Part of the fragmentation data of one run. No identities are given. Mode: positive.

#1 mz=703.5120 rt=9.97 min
faint: 73.0482 355.0705 446.7311 700.4927. intense: 703.5108.

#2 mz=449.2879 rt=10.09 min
faint: 80.9480 184.8879 430.1222 447.2739. moderate: 187.0346. intense: 449.2874.

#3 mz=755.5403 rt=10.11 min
faint: 148.0032 216.9245 308.2660 342.7711 361.2338 419.2563 486.2625 504.2694 635.4991 699.5049 700.4910 753.6018. intense: 755.5438.

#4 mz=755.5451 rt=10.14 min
faint: 345.2425 486.2601 584.4938 585.5023 628.4977. moderate: 627.4968. intense: 755.5419.

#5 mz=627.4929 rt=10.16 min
faint: 328.2336 344.2223 624.0297 625.4730. moderate: 327.2271 343.2210 346.2413. intense: 345.2373 625.3921 627.4916.

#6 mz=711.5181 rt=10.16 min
faint: 132.1010 165.0890 265.2488 345.2468 355.0645 377.1522 627.4958 628.4976 709.1779. intense: 711.5181.

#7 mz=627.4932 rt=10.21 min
faint: 328.2294 343.2221 344.2236 347.2517 624.0345 625.4814. moderate: 327.2268 346.2398. intense: 345.2377 625.3923 627.4929.

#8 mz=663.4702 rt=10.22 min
faint: 80.9468 262.2491 325.2121 328.2339 343.2227 345.1773 604.4578 605.5111 606.5136 625.4180 625.4736 627.4297 628.4291 629.4973 661.5228 663.4605. moderate: 327.2249 346.2412. intense: 345.2383 627.4937 628.4988.

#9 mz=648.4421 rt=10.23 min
faint: 117.0898 133.0869 216.9196 226.9504 262.2518 327.2269 447.2952 505.4158 607.4606. intense: 648.4401.

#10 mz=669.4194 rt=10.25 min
faint: 245.1498 327.2232 329.2337 345.2327 505.4229 506.4333 527.4016 528.4076 628.4926 629.3707 630.3705 648.0960 648.4460 666.4966 667.4079. intense: 667.4888 669.4197.

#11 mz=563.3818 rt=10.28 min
faint: 80.9461 240.2669 246.1540 283.2820 299.3045 309.3186 327.3361 506.4302 544.4919 561.1333. moderate: 262.2544 264.2654 282.2776 310.3098 328.2298 505.4192 528.4049 560.5182. intense: 245.1478 327.2282 527.4055.

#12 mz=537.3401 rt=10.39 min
faint: 80.9473 83.0869 97.1001 161.1299 184.8889 189.1618 245.2255 263.2346 281.2929 283.2776 299.3035 306.2886 311.2996 363.7998 499.2769. moderate: 282.2787. intense: 537.3388.

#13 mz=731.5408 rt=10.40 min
faint: 95.0830 419.2532 420.2565 675.4922 728.5009 729.4143 729.5397 729.5911. intense: 731.5436.

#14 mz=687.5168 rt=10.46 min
faint: 327.2334 605.4504 667.4533 667.7889 668.1215 685.4385 685.5440. intense: 687.5174.

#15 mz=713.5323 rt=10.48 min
faint: 310.2790. intense: 713.5327.

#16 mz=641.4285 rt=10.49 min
faint: 80.9476 324.1995 328.2305 357.2783 358.2817 584.4780 607.4600. moderate: 326.2161 327.2258 583.4691. intense: 323.1943 325.2114 605.4516 606.4543.

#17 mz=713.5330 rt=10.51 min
faint: 583.4598 675.4981 710.5554 711.5572. intense: 713.5334.

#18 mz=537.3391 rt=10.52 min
faint: 199.0923 252.2688 256.2639 259.1632 265.2705 266.2767 281.2951 283.2823 318.7875 499.2744 520.4987. moderate: 282.2788. intense: 264.2675 537.3374.

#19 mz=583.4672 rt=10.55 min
faint: 301.2122 306.2784 566.5504. moderate: 583.4694. intense: 581.3666.

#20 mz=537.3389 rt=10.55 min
faint: 236.2381 283.2837 520.5074. moderate: 252.2675 265.2719 282.2794. intense: 264.2683 537.3394.

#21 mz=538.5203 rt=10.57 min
faint: 236.2367 252.2677 253.2726 256.2641 266.2757 283.2848 520.5059. moderate: 265.2716 282.2809. intense: 264.2689.

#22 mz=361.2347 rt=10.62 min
faint: 358.3509. intense: 361.2343.

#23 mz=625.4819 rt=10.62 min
faint: 349.2090 393.9688 413.9750 415.9729 475.9922 477.9886 541.0121 558.0147. moderate: 540.0037. intense: 622.0288 623.0313 625.4805.

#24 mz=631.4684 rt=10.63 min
faint: 311.1932 325.2164 349.2667 355.0730 560.4873 593.4511 628.4940 629.4033 629.4500. moderate: 328.2316 350.2126 629.5593. intense: 327.2275 349.2107 631.4672.

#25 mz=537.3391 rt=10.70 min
faint: 264.2690 265.2716 281.2900 283.2813 299.3045 311.2933 499.2753. moderate: 282.2792. intense: 537.3384.

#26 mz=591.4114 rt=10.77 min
faint: 80.9471 82.9457 184.9819 189.0048 274.1854 299.1948 301.2128 339.1848 534.4534 557.4410 588.5433 589.3907 589.4500 589.5571. moderate: 328.2306 533.4560 556.4386. intense: 273.1794 327.2265 555.4339.

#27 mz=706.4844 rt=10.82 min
faint: 299.1935 327.2272 355.0696 581.4507 582.4565 607.4629 608.3822 704.5546. moderate: 165.0904 703.5520. intense: 706.4814.

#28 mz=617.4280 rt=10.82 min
faint: 582.4530. moderate: 80.9486 170.9928 185.0111 189.0063 199.0033 225.0426 227.0360 239.0551 300.1982 328.2281 331.9499 335.1570 338.1689 339.1608 351.9614 393.9674 413.9758 415.9756 455.9886 475.9974 558.0101. intense: 299.1972 327.2269 337.1661 477.9813 540.0024 581.4534.

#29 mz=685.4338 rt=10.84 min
faint: 685.5381. intense: 685.4355.

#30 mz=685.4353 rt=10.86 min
faint: 685.5430. intense: 685.4363.

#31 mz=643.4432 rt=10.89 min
faint: 80.9472 82.9449 264.2667 574.5068 582.4658 586.4881 609.4711. moderate: 326.2145 328.2282 585.4847. intense: 325.2115 327.2271 607.4661 608.4717.

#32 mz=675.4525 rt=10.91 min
faint: 326.2143 328.2293 495.2712 551.3279 663.4629 672.5323. moderate: 609.4717. intense: 325.2115 327.2274 607.4667 608.4676.

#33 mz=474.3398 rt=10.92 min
faint: 165.0921 210.0422 471.3264 472.3363. moderate: 208.0411 209.0476. intense: 474.3400.

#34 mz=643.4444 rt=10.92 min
faint: 80.9464 82.9452 301.2114 360.3195 581.4514 582.4576 583.4575 586.4912 610.4803. moderate: 326.2162 328.2297 585.4862 609.4706. intense: 325.2106 327.2268 607.4684 608.4697.

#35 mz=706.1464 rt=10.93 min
faint: 140.0672 301.2126 419.2453 420.2542 581.4472 585.4797 607.4082 663.4534. moderate: 165.0877. intense: 706.1474.

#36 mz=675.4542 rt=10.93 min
faint: 329.2343 495.2662 609.4714 610.4775 673.5392. moderate: 326.2119 328.2326. intense: 325.2115 327.2257 607.4681 608.4701.

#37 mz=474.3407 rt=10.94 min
faint: 90.9745 209.0487 210.0482 471.3304 472.3330. moderate: 208.0412. intense: 474.3405.

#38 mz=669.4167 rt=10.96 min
faint: 80.9433 165.0914 326.2147 328.2302 351.2231 352.2310 609.4634 610.5179 633.4832 634.4805. moderate: 325.2106 327.2272 607.4691 608.4711. intense: 669.4183.

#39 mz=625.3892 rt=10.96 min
faint: 287.1981 327.2270 351.9620 393.9675 413.9796 415.9713 455.9865 475.9936 477.9903 558.0129 569.4543 621.9475. moderate: 540.0038. intense: 622.0290 623.0311 625.3912.

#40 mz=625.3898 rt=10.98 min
faint: 287.1939 327.2273 393.9714 415.9767 455.9886 475.9933 477.9932 558.0177 569.4500. moderate: 540.0024 623.0288. intense: 622.0286 625.3925.

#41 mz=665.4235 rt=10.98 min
faint: 496.2705 551.3308 552.3400 607.3735 607.4100 609.4705 633.4796 662.7037 663.4545. moderate: 326.2156 328.2320 495.2620 662.5328. intense: 325.2117 327.2286 607.4674 608.4701.

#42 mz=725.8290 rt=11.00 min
faint: 166.0916 325.2055 326.2100 327.2239 440.8269 585.4805 608.4691 659.5021 660.5093 706.1467 706.4869 723.5843 724.0018. moderate: 165.0912 607.4637 687.4459. intense: 685.4376 686.4383 725.8314.

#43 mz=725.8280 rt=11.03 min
faint: 165.0921 191.1046 216.9221 327.2293 409.2753 425.3404 438.2870 445.3317 583.3940 595.4813 607.4705 659.4930 687.4397 722.7230. moderate: 686.4411. intense: 685.4385 725.8294.

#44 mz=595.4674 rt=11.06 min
faint: 226.9505 315.2194 328.2302. moderate: 314.2160. intense: 313.2112 327.2278 595.4670.

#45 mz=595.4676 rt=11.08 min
faint: 158.9654 226.9525 329.2368. moderate: 314.2150 328.2294. intense: 313.2104 327.2265 595.4671.

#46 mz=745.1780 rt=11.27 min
faint: 315.1897 463.3523 587.5080 609.4739 725.8252. intense: 745.1776.

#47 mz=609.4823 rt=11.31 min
moderate: 328.2301. intense: 327.2272 609.4810.

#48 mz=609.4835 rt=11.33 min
faint: 329.2334. moderate: 328.2299. intense: 327.2272 609.4815.

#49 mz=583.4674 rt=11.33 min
faint: 282.2802 299.3075 305.2439 581.2754. moderate: 302.2152 328.2304. intense: 301.2114 327.2270 581.3657 583.4670.

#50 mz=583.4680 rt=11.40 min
faint: 282.2773 302.2132 305.2443 328.2311 580.4705 581.2753. intense: 301.2104 327.2263 581.3654 583.4672.

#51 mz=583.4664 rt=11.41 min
faint: 302.2175 305.2449 581.2862. moderate: 328.2307. intense: 301.2101 327.2278 581.3660 583.4653.

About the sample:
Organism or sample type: Homo sapiens
Acquired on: maXis
Preparation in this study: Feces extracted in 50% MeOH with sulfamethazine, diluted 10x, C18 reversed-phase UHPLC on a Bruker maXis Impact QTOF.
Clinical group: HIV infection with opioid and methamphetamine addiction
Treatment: no buffer
Material: feces
Extract: 50% methanol
Method: C18 RP-UHPLC, Bruker maXis Impact
Title: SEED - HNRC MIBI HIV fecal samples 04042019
